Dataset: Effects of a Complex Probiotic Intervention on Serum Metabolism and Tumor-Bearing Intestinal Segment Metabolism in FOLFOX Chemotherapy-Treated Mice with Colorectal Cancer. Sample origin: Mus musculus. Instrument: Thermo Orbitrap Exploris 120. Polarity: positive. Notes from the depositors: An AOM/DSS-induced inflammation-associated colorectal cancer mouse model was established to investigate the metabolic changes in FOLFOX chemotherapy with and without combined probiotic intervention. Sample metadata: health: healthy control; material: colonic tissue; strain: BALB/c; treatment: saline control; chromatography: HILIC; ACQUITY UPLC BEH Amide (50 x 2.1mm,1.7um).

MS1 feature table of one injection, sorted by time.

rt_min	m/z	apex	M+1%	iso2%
0.28	104.107	1.0e6	-	-
0.28	408.368	9.0e5	-	-
0.28	394.353	8.6e5	-	-
0.29	282.227	2.9e6	-	-
0.29	350.305	2.7e6	-	-
0.29	468.389	2.4e6	-	-
0.29	296.243	2.0e6	-	-
0.29	190.126	1.9e6	-	-
0.29	512.416	1.9e6	-	-
0.29	340.269	1.7e6	-	-
0.29	482.405	1.5e6	-	-
0.29	540.447	1.1e6	-	-
0.29	584.473	5.0e5	-	-
0.30	558.437	2.5e6	-	-
0.30	319.227	2.5e6	-	-
0.30	438.378	2.5e6	-	-
0.30	326.253	2.2e6	-	-
0.30	329.149	2.1e6	-	-
0.30	200.164	1.9e6	-	-
0.30	174.055	1.9e6	-	-
0.30	301.216	1.7e6	-	-
0.30	277.216	1.6e6	-	-
0.30	226.180	1.2e6	-	-
0.30	268.212	1.1e6	-	-
0.30	570.458	1.0e6	-	-
0.30	227.212	1.0e6	-	-
0.31	204.065	2.6e6	-	-
0.31	428.285	2.0e6	-	-
0.31	259.151	1.9e6	-	-
0.31	122.081	1.8e6	-	-
0.31	281.196	1.5e6	-	-
0.31	168.065	9.8e5	-	-
0.31	394.258	7.0e5	-	-
0.32	842.602	1.7e6	-	-
0.32	778.576	1.7e6	-	-
0.32	844.619	1.5e6	-	-
0.32	868.523	1.0e6	-	-
0.34	776.558	2.8e6	48	-
0.34	870.541	2.6e6	-	-
0.34	85.175	2.2e6	-	-
0.34	92.734	1.9e6	-	-
0.34	88.290	1.8e6	-	-
0.34	824.613	1.3e6	56	-
0.34	88.066	1.1e6	-	-
0.34	85.287	1.0e6	-	-
0.34	94.285	7.7e5	-	-
0.34	90.290	7.6e5	-	-
0.34	781.593	7.0e5	-	-
0.34	868.659	4.7e5	-	-
0.34	93.182	4.5e5	-	-
0.34	202.652	2.6e5	-	-
0.35	89.955	2.1e6	-	-
0.35	89.731	1.8e6	-	-
0.35	754.574	1.5e6	45	-
0.35	876.588	1.3e6	-	-
0.35	89.507	7.8e5	-	-
0.35	237.087	7.3e5	-	-
0.35	823.600	6.3e5	-	-
0.35	85.511	6.2e5	-	-
0.35	821.582	5.9e5	-	-
0.35	92.062	4.0e5	-	-
0.35	94.396	3.9e5	-	-
0.35	93.837	3.0e5	-	-
0.35	83.394	2.9e5	-	-
0.35	88.510	2.5e5	-	-
0.36	802.535	2.3e6	53	-
0.36	772.621	2.2e6	51	-
0.36	89.395	1.8e6	-	-
0.36	91.170	1.3e6	-	-
0.36	85.399	1.1e6	-	-
0.36	738.543	1.1e6	50	-
0.36	86.729	7.8e5	-	-
0.36	762.542	4.6e5	66	-
0.36	801.618	3.1e5	-	-
0.37	796.524	2.7e6	-	-
0.37	818.510	1.8e6	43	-
0.37	740.558	1.4e6	53	-
0.37	779.539	6.8e5	-	-
0.37	842.507	3.9e5	-	-
0.37	99.055	2.4e5	-	-
0.38	223.154	2.5e6	12	-
0.38	189.123	2.5e6	-	-
0.38	428.285	1.3e6	-	-
0.38	326.305	9.4e5	-	-
0.38	179.128	9.3e5	-	-
0.38	324.289	8.4e5	-	-
0.38	118.086	4.6e5	-	-
0.38	187.050	3.7e5	-	-
0.38	137.071	3.6e5	-	-
0.38	134.063	2.4e5	-	-
0.39	175.086	2.4e6	-	-
0.39	212.164	2.0e6	-	-
0.39	472.311	1.5e6	-	-
0.39	356.254	1.3e6	-	-
0.39	265.121	1.3e6	-	-
0.39	346.233	1.2e6	-	-
0.39	235.111	1.1e6	-	-
0.39	267.180	1.0e6	-	-
0.39	192.065	9.3e5	-	-
0.39	125.071	8.3e5	-	-
0.39	158.060	6.1e5	-	-
0.39	148.039	4.6e5	-	-
0.39	114.091	4.3e5	-	-
0.39	110.060	3.9e5	-	-
0.39	129.102	3.7e5	-	-
0.39	201.110	3.7e5	-	-
0.39	157.076	2.9e5	-	-
0.39	496.420	2.8e5	-	-
0.40	253.118	2.5e6	12	-
0.40	134.081	1.9e6	-	-
0.40	209.138	1.6e6	-	-
0.40	516.337	1.4e6	24	-
0.40	243.170	1.2e6	-	-
0.40	303.231	1.2e6	-	-
0.40	231.120	5.3e5	-	-
0.40	295.227	4.2e5	-	-
0.40	339.252	3.3e5	-	-
0.40	84.081	1.7e5	-	-
0.41	370.277	2.6e6	-	-
0.41	302.305	2.2e6	-	-
0.41	84.286	2.0e6	-	-
0.41	219.134	1.4e6	-	-
0.41	192.159	1.1e6	-	-
0.41	435.287	1.1e6	-	-
0.41	251.105	6.8e5	-	-
0.41	165.112	6.0e5	-	-
0.41	800.614	5.6e5	-	-
0.41	288.289	5.6e5	-	-
0.41	288.192	4.7e5	-	-
0.41	746.513	3.7e5	65	-
0.41	83.170	2.1e5	-	-
0.42	1059.864	1.9e6	41	-
0.42	1083.866	1.8e6	71	-
0.42	150.055	4.6e5	-	-
0.42	74.060	3.5e5	-	-
0.42	80.504	3.4e5	-	-
0.42	100.112	2.0e5	-	-
0.43	1033.850	2.4e6	54	30
0.43	87.401	1.9e6	-	-
0.43	84.397	1.7e6	-	-
0.43	1031.835	1.7e6	64	-
0.43	792.552	1.5e6	60	-
0.43	743.578	1.2e6	-	-
0.43	790.535	1.1e6	58	-
0.43	87.288	1.1e6	-	-
0.43	205.118	9.4e5	-	-
0.43	87.512	9.3e5	-	-
0.43	89.071	7.9e5	-	-
0.43	784.677	4.3e5	-	-
0.43	1005.818	3.8e5	-	-
0.43	786.693	3.3e5	-	-
0.43	710.512	2.0e5	-	-
0.45	87.177	2.3e6	-	-
0.45	217.104	2.2e6	-	-
0.45	764.522	2.0e6	43	-
0.45	774.599	2.0e6	46	13
0.45	790.621	1.5e6	-	-
0.45	778.535	1.3e6	-	-
0.45	233.078	1.1e6	-	-
0.45	240.180	1.1e6	-	-
0.45	212.149	1.0e6	-	-
0.45	767.540	9.7e5	-	-
0.45	314.207	8.0e5	-	-
0.45	727.545	6.9e5	-	-
0.45	87.625	3.2e5	-	-
0.45	85.395	2.9e5	-	-
0.45	83.068	2.3e5	-	-
0.45	749.617	2.3e5	-	-
0.45	199.180	1.6e5	-	-
0.46	770.565	2.3e6	42	-
0.46	81.395	1.6e6	-	-
0.46	124.052	1.5e6	-	-
0.46	279.137	1.3e6	-	-
0.46	246.242	1.1e6	-	-
0.46	261.126	1.0e6	-	-
0.46	149.074	9.2e5	-	-
0.46	168.123	9.0e5	-	-
0.46	286.310	8.4e5	-	-
0.46	283.128	7.5e5	-	-
0.46	80.049	4.7e5	-	-
0.46	89.060	4.0e5	-	-
0.46	784.486	3.6e5	-	-
0.46	721.592	3.1e5	-	-
0.46	301.119	2.7e5	-	-
0.46	784.075	2.3e5	-	-
0.46	796.077	2.0e5	-	-
0.46	83.838	1.9e5	-	-
0.46	190.148	1.5e5	-	-
0.47	84.621	2.2e6	-	-
0.47	740.521	2.1e6	45	-
0.47	84.397	2.1e6	-	-
0.47	363.082	1.7e6	18	-
0.47	256.175	1.4e6	-	-
0.47	173.078	1.2e6	-	-
0.47	702.543	8.6e5	-	-
0.47	284.206	7.6e5	-	-
0.47	277.104	7.2e5	-	-
0.47	733.590	6.7e5	-	-
0.47	84.062	5.8e5	-	-
0.47	304.186	5.7e5	-	-
0.47	559.350	5.5e5	-	-
0.47	439.319	3.8e5	-	-
0.47	218.092	3.2e5	-	-
0.47	192.106	3.1e5	-	-
0.47	313.237	2.6e5	-	-
0.47	82.953	2.4e5	-	-
0.47	782.061	2.4e5	-	-
0.47	731.577	2.3e5	-	-
0.47	701.530	2.3e5	-	-
0.47	752.520	2.2e5	-	-
0.47	374.220	1.9e5	-	-
0.48	742.536	9.3e5	52	-
0.48	279.097	7.8e5	-	-
0.48	321.131	5.5e5	-	-
0.48	305.157	5.2e5	-	-
0.48	533.335	4.5e5	-	-
0.48	738.507	4.1e5	64	-
0.48	418.246	3.4e5	-	-
0.48	318.148	3.0e5	-	-
0.48	762.503	2.1e5	-	-
0.48	459.284	2.1e5	-	-
0.48	79.842	1.9e5	-	-
0.48	630.193	1.8e5	-	-
0.48	170.079	1.6e5	-	-
0.48	328.321	1.6e5	-	-
0.48	82.729	1.6e5	-	-
0.49	283.175	2.7e6	14	-
0.49	81.395	2.1e6	-	-
0.49	218.211	8.8e5	-	-
0.49	130.086	8.7e5	-	-
0.49	328.233	7.8e5	-	-
0.49	131.118	3.9e5	-	-
0.49	433.269	2.7e5	-	-
0.49	387.260	2.3e5	-	-
0.49	705.562	2.1e5	-	-
0.49	156.102	1.9e5	-	-
0.49	304.150	1.8e5	-	-
0.50	290.269	2.6e6	14	-
0.50	720.552	2.2e6	38	14
0.50	235.107	1.1e6	-	-
0.50	81.507	8.7e5	-	-
0.50	300.191	7.4e5	-	-
0.50	81.619	5.3e5	-	-
0.50	235.128	4.9e5	-	-
0.50	729.525	3.6e5	-	-
0.50	81.171	2.9e5	-	-
0.50	206.138	2.4e5	-	-
0.50	629.196	2.4e5	-	-
0.50	777.233	2.2e5	-	-
0.50	81.731	2.1e5	-	-
0.50	394.259	2.0e5	-	-
0.50	438.378	2.0e5	-	-
0.50	155.081	1.9e5	-	-
0.50	383.255	1.8e5	-	-
0.51	282.279	2.6e6	20	-
0.51	718.537	2.2e6	45	-
0.51	327.201	1.2e6	-	-
0.51	274.176	1.2e6	-	-
0.51	205.118	1.2e6	-	-
0.51	335.221	8.3e5	25	-
0.51	692.558	7.3e5	53	-
0.51	456.345	7.2e5	32	-
0.51	246.152	6.4e5	-	-
0.51	372.259	6.3e5	-	-
0.51	716.522	5.7e5	48	-
0.51	370.258	5.3e5	-	-
0.51	317.211	4.9e5	-	-
0.51	482.361	4.9e5	-	-
0.51	163.123	4.8e5	-	-
0.51	690.543	4.7e5	55	-
0.51	365.157	4.6e5	-	-
0.51	290.171	4.1e5	-	-
0.51	380.280	4.0e5	-	-
0.51	113.071	4.0e5	-	-
0.51	353.232	3.6e5	-	-
0.51	462.273	3.0e5	-	-
0.51	349.183	2.8e5	-	-
0.51	214.155	2.6e5	-	-
0.51	272.233	2.2e5	-	-
0.51	325.216	2.1e5	-	-
0.51	778.231	2.0e5	-	-
0.51	147.055	1.7e5	-	-
0.51	538.519	1.5e5	-	-
0.52	704.522	2.2e6	44	-
0.52	581.239	1.0e6	36	-
0.52	398.290	9.7e5	28	-
0.52	298.274	9.0e5	-	-
0.52	280.263	4.7e5	-	-
0.52	409.183	4.1e5	-	-
0.52	229.155	3.5e5	-	-
0.52	129.066	2.7e5	-	-
0.52	352.248	2.7e5	-	-
0.52	78.505	2.5e5	-	-
0.52	320.269	2.4e5	-	-
0.52	422.290	2.3e5	-	-
0.52	322.143	2.1e5	-	-
0.52	162.055	2.0e5	-	-
0.52	373.244	1.9e5	-	-
0.52	170.071	1.6e5	-	-
0.52	714.506	1.6e5	-	-
0.52	415.211	1.5e5	-	-
0.52	136.062	1.5e5	-	-
0.53	108.055	1.9e6	-	-
0.53	187.107	1.8e6	-	-
0.53	371.228	5.0e5	-	-
0.53	416.285	4.0e5	-	-
0.53	692.521	3.9e5	-	-
0.53	184.133	3.6e5	-	-
0.53	149.071	3.5e5	-	-
0.53	368.181	3.1e5	-	-
0.53	296.135	2.8e5	-	-
0.53	337.085	2.5e5	-	-
0.53	393.209	2.5e5	-	-
0.53	114.091	2.3e5	-	-
0.53	506.299	2.3e5	-	-
0.53	364.186	2.3e5	-	-
0.53	301.216	2.0e5	-	-
0.53	382.295	1.9e5	-	-
0.53	209.165	1.5e5	-	-
0.54	330.202	8.7e5	-	-
0.54	201.123	8.2e5	-	-
0.54	276.155	2.3e5	-	-
0.55	242.284	1.6e6	-	-
0.55	145.097	1.1e6	-	-
0.55	116.070	6.4e5	-	-
0.55	678.507	5.9e5	-	-
0.55	426.321	4.5e5	-	-
0.55	292.132	4.4e5	-	-
0.55	130.159	4.1e5	-	-
0.55	110.071	3.8e5	-	-
0.55	246.144	3.6e5	-	-
0.55	460.311	3.3e5	-	-
0.55	231.134	3.3e5	-	-
0.55	438.284	2.7e5	-	-
0.55	250.956	2.7e5	-	-
0.55	87.055	2.5e5	-	-
0.55	129.102	2.3e5	-	-
0.55	231.058	2.2e5	-	-
0.55	115.050	2.0e5	-	-
0.55	715.552	1.9e5	-	-
0.57	165.051	9.6e5	-	-
0.57	181.028	8.3e5	-	-
0.57	140.002	6.3e5	-	-
0.57	260.160	6.1e5	-	-
0.57	117.102	3.9e5	-	-
0.57	199.999	2.4e5	-	-
0.57	137.046	1.7e5	-	-
0.58	890.661	2.6e6	55	-
0.58	814.572	2.4e6	56	-
0.58	89.843	2.2e6	-	-
0.58	88.066	1.9e6	-	-
0.58	892.677	1.8e6	53	-
0.58	87.842	1.7e6	-	-
0.58	250.093	1.5e6	-	-
0.58	846.639	1.3e6	-	-
0.58	848.657	1.2e6	-	-
0.58	840.588	1.0e6	-	-
0.58	844.620	9.2e5	-	-
0.58	88.178	8.9e5	-	-
0.58	90.957	8.5e5	-	-
0.58	800.555	6.3e5	-	-
0.58	805.598	4.5e5	-	-
0.58	453.209	4.2e5	-	-
0.58	153.066	3.6e5	-	-
0.59	89.619	2.9e6	-	-
0.59	88.290	2.4e6	-	-
0.59	788.557	2.3e6	50	-
0.59	772.526	2.1e6	52	-
0.59	85.287	1.7e6	-	-
0.59	92.845	1.5e6	-	-
0.59	92.510	1.2e6	-	-
0.59	92.958	1.2e6	-	-
0.59	88.402	1.2e6	-	-
0.59	872.555	9.9e5	51	-
0.59	221.113	9.4e5	-	-
0.59	541.263	7.2e5	-	-
0.59	762.543	7.2e5	66	-
0.59	497.235	6.6e5	-	-
0.59	92.621	6.5e5	-	-
0.59	874.568	5.8e5	-	-
0.59	93.069	5.3e5	-	-
0.59	870.541	3.3e5	-	-
0.60	89.731	2.2e6	-	-
0.60	738.543	2.1e6	45	-
0.60	824.614	1.8e6	53	23
0.60	828.552	1.7e6	50	-
0.60	846.540	1.6e6	46	-
0.60	820.581	1.4e6	-	-
0.60	822.597	1.2e6	54	-
0.60	90.290	1.2e6	-	-
0.60	83.394	1.1e6	-	-
0.60	83.170	8.8e5	-	-
0.60	842.662	7.2e5	-	-
0.60	93.182	5.6e5	-	-
0.60	83.506	5.6e5	-	-
0.60	360.362	4.9e5	-	-
0.60	83.618	4.2e5	-	-
0.60	83.282	4.0e5	-	-
0.60	88.514	3.9e5	-	-
0.60	83.730	2.7e5	-	-
